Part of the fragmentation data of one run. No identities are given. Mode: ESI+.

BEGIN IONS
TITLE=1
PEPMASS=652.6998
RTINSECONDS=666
652.6967 100
533.3638 24
445.3008 23
570.3932 23
467.7797 21
606.9105 21
518.8767 20
571.4046 20
330.2032 19
499.3339 19
606.4160 19
649.9527 19
387.2505 19
599.7471 19
403.2604 18
439.2934 18
504.3401 18
432.7689 18
END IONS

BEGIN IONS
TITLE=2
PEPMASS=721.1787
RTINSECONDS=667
721.1785 100
431.2927 4
409.2762 4
447.3076 3
373.2473 3
438.2969 3
467.3188 3
489.3379 3
518.3572 2
402.2652 2
679.4783 2
433.2890 2
491.3284 2
496.3407 2
489.8334 2
375.2451 2
389.2649 2
525.3653 2
END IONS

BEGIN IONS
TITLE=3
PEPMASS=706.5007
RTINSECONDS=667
706.5009 100
687.1461 8
447.3022 7
686.8169 6
380.2534 6
496.3467 6
389.2627 6
687.4811 4
117.0945 4
409.2771 4
467.3208 4
687.8092 4
525.3549 3
612.4282 3
313.2118 3
621.4339 3
467.8214 3
331.2168 3
END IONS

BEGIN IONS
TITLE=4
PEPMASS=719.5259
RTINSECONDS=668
409.2814 100
679.4777 82
467.3191 78
489.3367 74
431.2909 72
317.2011 61
373.2511 55
371.2490 54
518.3563 53
375.2439 53
438.2991 52
576.3965 52
447.3023 51
491.3322 48
117.0940 48
429.2964 47
186.1299 46
549.3759 45
END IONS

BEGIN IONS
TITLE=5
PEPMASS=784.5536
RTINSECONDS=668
784.5535 100
735.8553 13
736.1880 7
736.5155 7
497.3319 6
507.3257 6
313.2101 6
469.3162 6
460.3095 5
687.1655 5
380.2687 5
431.2946 5
720.8491 5
563.3898 5
351.2261 5
720.8135 5
526.3606 5
352.2278 5
END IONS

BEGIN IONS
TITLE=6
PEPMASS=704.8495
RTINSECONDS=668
447.3034 100
701.8298 81
438.2945 76
563.3918 62
389.2615 61
467.3211 56
554.3818 52
409.2788 49
702.1657 49
380.2564 46
496.3391 46
117.0942 42
621.4322 41
679.4779 40
467.8158 38
496.8440 35
448.3055 33
505.3448 33
END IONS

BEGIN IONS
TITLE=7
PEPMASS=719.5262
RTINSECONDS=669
460.3111 100
438.3015 96
433.2896 94
402.2706 79
621.4385 73
409.2766 70
467.3233 69
518.3557 69
375.2460 67
460.8136 58
563.3880 57
489.3296 54
431.2891 54
467.8226 51
438.7987 49
447.3062 48
679.4786 47
351.2354 47
END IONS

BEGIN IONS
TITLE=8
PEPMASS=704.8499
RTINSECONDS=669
117.0940 100
447.3040 93
409.2799 86
467.3217 83
438.2994 66
563.3923 66
679.4787 63
389.2626 59
438.7998 57
505.3502 55
702.1575 52
351.2335 49
496.3411 49
701.8279 48
525.3638 47
621.4363 47
380.2541 46
186.1328 40
END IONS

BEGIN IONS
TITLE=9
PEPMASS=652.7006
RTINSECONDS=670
652.7025 100
525.3639 25
496.3477 23
460.3094 21
581.3641 21
389.2502 20
497.8296 19
497.3329 19
418.1838 17
488.2683 17
419.2722 16
453.3006 16
403.7684 15
590.2867 14
626.1567 14
180.1041 14
634.2020 14
224.8197 14
END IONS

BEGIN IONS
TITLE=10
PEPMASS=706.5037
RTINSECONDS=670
706.5027 100
447.3047 4
409.2770 4
438.2993 4
380.2553 4
679.4757 4
505.3477 3
389.2614 3
496.3437 3
563.3942 3
525.3644 3
467.3190 3
467.8206 3
621.4345 3
496.8438 2
438.8001 2
186.1264 2
670.4703 2
END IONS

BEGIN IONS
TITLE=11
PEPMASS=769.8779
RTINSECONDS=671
769.8763 100
721.5039 24
720.8403 10
721.8481 8
721.1804 8
504.3402 7
475.3254 6
505.3495 5
446.2982 5
525.3568 5
569.3903 4
591.9113 4
722.1754 4
706.1616 4
438.3087 4
388.2580 4
417.2804 4
521.3495 3
END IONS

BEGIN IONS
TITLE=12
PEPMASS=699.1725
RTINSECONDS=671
467.3225 100
409.2774 97
505.3496 87
496.3394 85
467.8175 83
525.3626 72
389.2589 64
438.8012 62
563.3908 62
621.4415 61
380.2547 60
447.3029 59
342.2271 53
380.7602 53
409.7868 51
497.3494 51
429.2891 48
408.2653 47
END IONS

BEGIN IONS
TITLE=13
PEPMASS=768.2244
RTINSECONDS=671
721.1747 100
721.5176 94
720.8438 86
722.1800 44
721.8491 43
447.3004 39
475.3118 35
417.2733 28
117.0932 26
433.2943 26
157.1244 23
409.2761 23
431.2928 23
533.3671 23
330.2179 22
563.3915 22
419.2726 21
424.2829 21
END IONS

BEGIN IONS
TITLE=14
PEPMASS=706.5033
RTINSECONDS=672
706.5023 100
467.3211 4
438.2979 4
389.2603 4
447.3035 4
409.2773 4
496.3397 3
438.8026 3
621.4366 3
505.3483 3
679.4790 3
554.3848 3
467.8199 2
409.7800 2
563.3895 2
380.2554 2
157.1042 2
313.2070 2
END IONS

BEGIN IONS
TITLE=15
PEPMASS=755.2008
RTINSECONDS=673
755.2005 100
706.8381 26
706.5003 25
707.1696 17
706.1607 9
389.2579 8
707.5120 7
424.2868 7
115.0805 7
711.4899 7
437.2843 7
467.3250 6
679.4765 6
702.5080 6
750.5511 6
467.8191 6
409.2760 5
735.8472 5
END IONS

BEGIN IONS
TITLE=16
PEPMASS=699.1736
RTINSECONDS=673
409.2810 100
438.2964 91
496.3464 80
175.1380 75
679.4774 70
380.2569 69
117.0934 64
186.1275 64
371.2465 63
447.3044 56
467.8218 53
621.4374 50
331.2141 46
233.1847 45
525.3560 44
505.3499 42
389.2613 40
351.7311 39
END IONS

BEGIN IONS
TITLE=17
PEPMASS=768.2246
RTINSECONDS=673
721.5125 100
721.1805 96
720.8417 74
405.2552 47
117.0935 41
446.3001 40
475.3228 40
417.2729 37
215.1466 37
489.3244 33
721.8486 32
505.3460 31
175.1415 29
533.3558 29
359.2277 28
504.3392 27
380.2546 26
621.4323 25
END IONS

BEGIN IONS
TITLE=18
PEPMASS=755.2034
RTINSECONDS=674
755.2023 100
706.4993 23
706.8395 11
706.1656 11
707.1699 9
409.2790 6
395.2592 6
380.2542 6
337.2151 5
621.4403 5
424.2747 4
99.0816 4
477.3162 4
511.3473 4
511.8537 4
707.8206 4
453.3025 4
389.2648 4
END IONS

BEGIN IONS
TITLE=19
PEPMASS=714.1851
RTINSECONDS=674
402.2709 100
389.2658 72
431.2922 64
375.2470 57
437.2834 53
496.3433 45
438.8016 45
460.8092 44
491.3397 43
467.3191 42
576.4064 42
712.4487 42
547.3668 41
549.3854 41
711.8183 41
433.2849 40
409.7827 40
409.2684 39
END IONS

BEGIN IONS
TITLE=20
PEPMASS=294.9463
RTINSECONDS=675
115.9663 100
117.9633 54
229.9630 45
133.9777 27
119.9572 20
158.9724 18
76.9356 13
114.9731 12
215.0877 11
137.9681 11
254.1494 11
126.9693 10
293.1506 10
183.0884 10
136.9914 9
109.1005 9
118.9640 9
213.9434 9
END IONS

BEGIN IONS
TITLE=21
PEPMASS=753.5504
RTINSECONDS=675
706.1662 100
706.5040 87
706.8391 49
707.1661 30
467.3251 21
453.3160 20
438.2992 18
361.2291 15
482.8256 15
737.5336 12
525.8753 12
424.2798 12
707.5065 12
593.4052 12
482.3208 11
540.3669 11
159.1429 11
511.8506 10
END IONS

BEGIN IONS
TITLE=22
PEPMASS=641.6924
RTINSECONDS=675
641.6951 100
554.3861 24
199.1406 22
370.9107 22
401.2561 21
349.1964 21
583.4214 21
108.0896 19
454.8093 18
233.1798 18
389.2218 18
499.3348 18
508.2680 18
402.0609 17
496.3258 17
223.7838 17
468.3224 17
477.2312 17
END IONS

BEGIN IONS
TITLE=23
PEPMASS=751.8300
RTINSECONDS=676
706.5029 100
706.1664 74
706.8348 53
707.1714 33
707.4963 19
505.3506 15
511.3492 15
447.2988 14
438.2943 12
535.3612 12
477.3151 11
518.3580 11
453.3043 10
598.4158 10
117.0938 10
467.3256 10
438.8005 10
707.8306 10
END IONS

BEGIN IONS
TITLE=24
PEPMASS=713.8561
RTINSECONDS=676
460.3083 100
711.4921 99
402.2744 79
711.7372 70
447.3028 67
489.3383 64
186.1246 63
518.3632 60
117.0941 58
489.8387 54
711.2245 52
711.4436 51
679.4814 49
496.3464 49
491.3294 47
103.0770 47
467.3254 45
351.2352 44
END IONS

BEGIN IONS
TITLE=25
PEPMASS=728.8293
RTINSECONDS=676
706.5015 100
706.8318 80
706.1638 78
707.1694 22
725.8469 14
725.5150 13
707.5078 10
186.1273 10
547.3849 10
726.4635 9
726.5006 9
706.5927 8
726.1984 8
108.0896 8
725.1885 7
389.2631 7
575.3185 6
726.8849 6
END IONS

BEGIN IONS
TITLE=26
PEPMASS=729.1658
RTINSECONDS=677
706.5024 100
706.8381 69
706.1736 63
707.1737 35
707.5063 25
725.5029 22
726.1780 16
725.8459 15
163.0047 11
726.5040 11
707.8231 10
708.4231 8
713.5012 8
727.5355 8
668.4971 7
707.3071 7
544.0179 7
705.7740 7
END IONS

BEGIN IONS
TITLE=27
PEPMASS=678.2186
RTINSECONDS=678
678.2166 100
490.3268 32
499.3570 30
641.4418 30
424.7824 27
554.4962 24
568.0697 23
671.4868 22
313.1981 22
346.2122 22
438.8004 21
216.1388 21
230.0605 21
343.8932 21
426.9457 21
676.4879 21
555.3702 20
470.9849 20
END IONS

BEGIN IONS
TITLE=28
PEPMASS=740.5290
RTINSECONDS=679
740.5287 100
380.2523 7
737.5142 7
409.2793 7
409.7790 6
317.2093 6
447.3063 6
737.7437 6
389.2587 6
720.8408 6
438.2972 5
431.2944 5
375.2407 5
438.7947 5
273.1991 4
373.2465 4
496.3394 4
554.3983 4
END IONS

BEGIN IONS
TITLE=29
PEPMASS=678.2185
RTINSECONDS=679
678.2153 100
373.2451 37
490.3227 33
540.3766 29
438.2920 25
599.4224 23
360.7399 20
650.9481 19
483.8162 18
115.0807 18
209.1268 17
99.0858 17
373.2885 17
383.2382 17
446.8006 16
230.1240 16
455.3047 16
511.8737 16
END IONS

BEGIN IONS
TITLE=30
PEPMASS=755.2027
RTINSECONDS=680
755.2027 100
706.4971 5
706.1698 5
467.3201 4
453.3056 3
707.1711 3
706.8372 3
679.4750 3
707.5074 2
409.7754 2
511.3457 2
540.3726 2
438.3015 2
380.2591 2
157.1054 2
496.3348 2
598.4176 2
424.2826 2
END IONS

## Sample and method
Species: Mus musculus
Acquired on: maXis
Material: feces
Treatment: drinking water only (control)
Method: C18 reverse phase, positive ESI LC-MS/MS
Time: day after treatment: d15
Treatment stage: Post-treatment
